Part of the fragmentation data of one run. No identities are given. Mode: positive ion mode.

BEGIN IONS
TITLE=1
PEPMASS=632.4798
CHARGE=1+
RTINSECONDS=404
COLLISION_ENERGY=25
102.1279 100
END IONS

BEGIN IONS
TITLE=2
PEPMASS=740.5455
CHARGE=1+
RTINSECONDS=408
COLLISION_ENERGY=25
88.1124 100
184.0730 21
END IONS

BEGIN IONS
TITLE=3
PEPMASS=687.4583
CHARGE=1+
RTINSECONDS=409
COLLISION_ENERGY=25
110.9508 8
124.9994 6
184.0729 92
239.1049 9
301.2272 17
434.2419 12
518.3328 9
559.3433 10
569.8633 6
599.3777 97
628.4570 32
669.4623 9
670.4572 8
687.4672 100
END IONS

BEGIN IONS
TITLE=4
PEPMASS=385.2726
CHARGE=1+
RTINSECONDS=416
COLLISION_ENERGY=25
79.0547 41
81.0704 32
91.0544 40
93.0702 47
95.0858 28
105.0700 27
107.0858 23
109.0650 7
109.1010 10
117.0697 16
119.0856 26
121.1012 16
129.0697 7
131.0851 23
133.1009 19
135.1166 6
143.0850 9
145.1009 20
147.1161 9
159.1163 10
173.1313 8
385.2717 100
END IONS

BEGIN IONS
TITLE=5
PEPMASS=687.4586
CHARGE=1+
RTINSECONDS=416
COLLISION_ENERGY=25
88.0696 11
92.0873 13
110.9467 12
114.9410 11
184.0736 98
202.2047 11
269.0846 13
334.2408 12
450.8719 13
559.3372 100
599.3732 24
687.4551 93
END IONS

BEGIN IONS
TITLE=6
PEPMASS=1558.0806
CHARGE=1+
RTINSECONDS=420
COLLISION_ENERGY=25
86.0968 5
184.0729 100
185.0764 6
754.5349 6
755.5408 6
804.5513 6
805.5557 6
END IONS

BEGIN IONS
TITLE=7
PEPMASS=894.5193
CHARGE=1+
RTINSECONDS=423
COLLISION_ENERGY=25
86.0968 20
95.0857 3
146.9813 22
184.0729 100
335.2560 4
597.4847 3
621.4866 14
643.4684 82
767.4599 42
826.5335 60
END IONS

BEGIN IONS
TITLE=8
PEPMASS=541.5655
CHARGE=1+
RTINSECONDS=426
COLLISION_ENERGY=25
256.2628 100
284.2940 72
312.3252 100
541.5655 62
END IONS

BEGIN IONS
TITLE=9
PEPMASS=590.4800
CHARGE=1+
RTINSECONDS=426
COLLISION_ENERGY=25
109.1013 3
124.0061 15
334.2397 75
348.2557 14
352.2502 100
366.2661 17
531.2488 4
572.4685 24
590.4778 3
END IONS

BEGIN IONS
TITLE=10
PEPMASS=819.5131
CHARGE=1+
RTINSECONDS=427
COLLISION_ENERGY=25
81.0702 3
86.0969 6
95.0857 3
120.9660 40
162.9551 5
184.0728 71
185.0767 10
195.0015 7
337.2733 5
339.2880 57
361.2716 34
383.2541 42
459.2466 77
463.2183 3
481.2313 100
601.5082 3
602.5089 6
636.4560 4
760.4319 11
819.5054 17
END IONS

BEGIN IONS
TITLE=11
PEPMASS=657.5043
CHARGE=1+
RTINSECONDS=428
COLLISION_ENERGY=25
184.0731 9
303.2310 3
321.2404 8
337.2756 3
377.2649 4
428.7640 2
460.3257 2
571.6973 2
657.5055 100
END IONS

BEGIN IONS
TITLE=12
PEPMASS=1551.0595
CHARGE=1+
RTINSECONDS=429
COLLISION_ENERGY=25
86.0968 3
184.0729 100
780.5519 19
END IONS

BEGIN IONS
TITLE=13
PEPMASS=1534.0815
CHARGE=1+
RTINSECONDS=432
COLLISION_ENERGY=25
86.0967 4
184.0728 100
754.5363 11
780.5517 10
1534.0781 4
END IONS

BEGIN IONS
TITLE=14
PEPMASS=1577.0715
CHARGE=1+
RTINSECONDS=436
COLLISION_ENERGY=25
86.0968 4
184.0729 100
804.5515 17
END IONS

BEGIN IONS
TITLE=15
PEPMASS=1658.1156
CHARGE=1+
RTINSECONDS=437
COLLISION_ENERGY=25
86.0968 5
184.0729 100
804.5521 11
854.5676 10
END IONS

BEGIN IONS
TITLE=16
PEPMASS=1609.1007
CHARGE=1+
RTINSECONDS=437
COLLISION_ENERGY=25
86.0968 4
184.0729 100
185.0763 6
695.5028 4
804.5523 12
805.5554 12
END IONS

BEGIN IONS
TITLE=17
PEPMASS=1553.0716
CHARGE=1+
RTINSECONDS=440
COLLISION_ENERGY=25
86.0968 5
184.0730 100
185.0763 7
639.4973 7
640.5026 5
780.5508 10
781.5566 11
END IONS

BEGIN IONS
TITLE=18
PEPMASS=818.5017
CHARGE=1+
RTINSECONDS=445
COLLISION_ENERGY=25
86.0968 7
162.9553 7
184.0730 100
195.0026 7
337.2727 16
339.2884 16
623.5013 4
646.4865 4
759.4344 8
818.5038 8
END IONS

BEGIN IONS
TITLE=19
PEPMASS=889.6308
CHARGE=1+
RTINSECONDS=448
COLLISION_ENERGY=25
114.0374 3
126.0549 14
132.0476 4
149.0741 5
184.0728 8
261.1263 11
307.2403 5
325.2519 4
335.2356 8
353.2473 6
424.2843 9
442.2943 38
501.3125 6
519.3239 20
631.3760 3
649.3890 4
682.5402 22
759.5688 100
871.6208 66
END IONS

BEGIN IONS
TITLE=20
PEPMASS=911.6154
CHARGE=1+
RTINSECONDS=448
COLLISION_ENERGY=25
227.8912 1
227.9202 1
781.5500 1
893.5996 1
911.6125 100
END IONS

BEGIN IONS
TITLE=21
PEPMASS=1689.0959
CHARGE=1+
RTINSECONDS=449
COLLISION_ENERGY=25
86.0968 4
184.0729 100
185.0763 6
830.5681 11
831.5715 11
END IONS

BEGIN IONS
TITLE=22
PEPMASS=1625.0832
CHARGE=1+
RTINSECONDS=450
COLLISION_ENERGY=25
86.0968 4
184.0729 100
185.0764 6
830.5673 11
831.5710 12
END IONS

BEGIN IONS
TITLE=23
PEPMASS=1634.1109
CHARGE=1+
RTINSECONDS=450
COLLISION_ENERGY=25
86.0968 5
184.0729 100
185.0763 6
804.5515 6
805.5552 5
830.5667 6
831.5707 5
END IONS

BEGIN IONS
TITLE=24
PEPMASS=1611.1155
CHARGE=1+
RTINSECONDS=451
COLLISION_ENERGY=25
86.0968 4
184.0728 100
185.0761 6
780.5522 6
781.5554 5
830.5676 6
831.5709 6
END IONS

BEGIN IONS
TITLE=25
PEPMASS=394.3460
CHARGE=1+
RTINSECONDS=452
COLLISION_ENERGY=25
98.5826 1
394.3457 100
END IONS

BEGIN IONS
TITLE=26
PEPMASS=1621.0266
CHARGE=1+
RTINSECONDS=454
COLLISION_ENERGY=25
184.0728 9
621.4861 100
END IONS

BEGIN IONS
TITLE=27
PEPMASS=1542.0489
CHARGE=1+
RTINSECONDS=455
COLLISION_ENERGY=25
86.0967 3
184.0727 100
780.5514 21
END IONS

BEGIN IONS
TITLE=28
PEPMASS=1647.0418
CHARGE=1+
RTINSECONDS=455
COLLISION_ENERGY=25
81.0703 4
91.0545 4
93.0702 4
95.0858 4
121.1012 3
184.0730 10
311.2575 3
621.4866 100
622.4901 84
671.5018 5
672.5059 4
END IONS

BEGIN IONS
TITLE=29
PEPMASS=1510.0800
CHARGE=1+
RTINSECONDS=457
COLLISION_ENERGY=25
86.0968 4
184.0728 100
730.5368 12
780.5518 12
1510.0824 4
END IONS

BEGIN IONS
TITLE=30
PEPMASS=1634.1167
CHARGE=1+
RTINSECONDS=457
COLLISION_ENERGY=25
86.0968 5
184.0730 100
185.0763 6
804.5526 6
805.5558 5
830.5681 6
831.5713 6
END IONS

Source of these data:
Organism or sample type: Mus musculus
Instrument: Thermo Q Exactive Plus Orbitrap
Genotype: wild type
Material: liver
Treatment: 24 h fasting, no NAC
Method: positive mode, reversed phase C18
Run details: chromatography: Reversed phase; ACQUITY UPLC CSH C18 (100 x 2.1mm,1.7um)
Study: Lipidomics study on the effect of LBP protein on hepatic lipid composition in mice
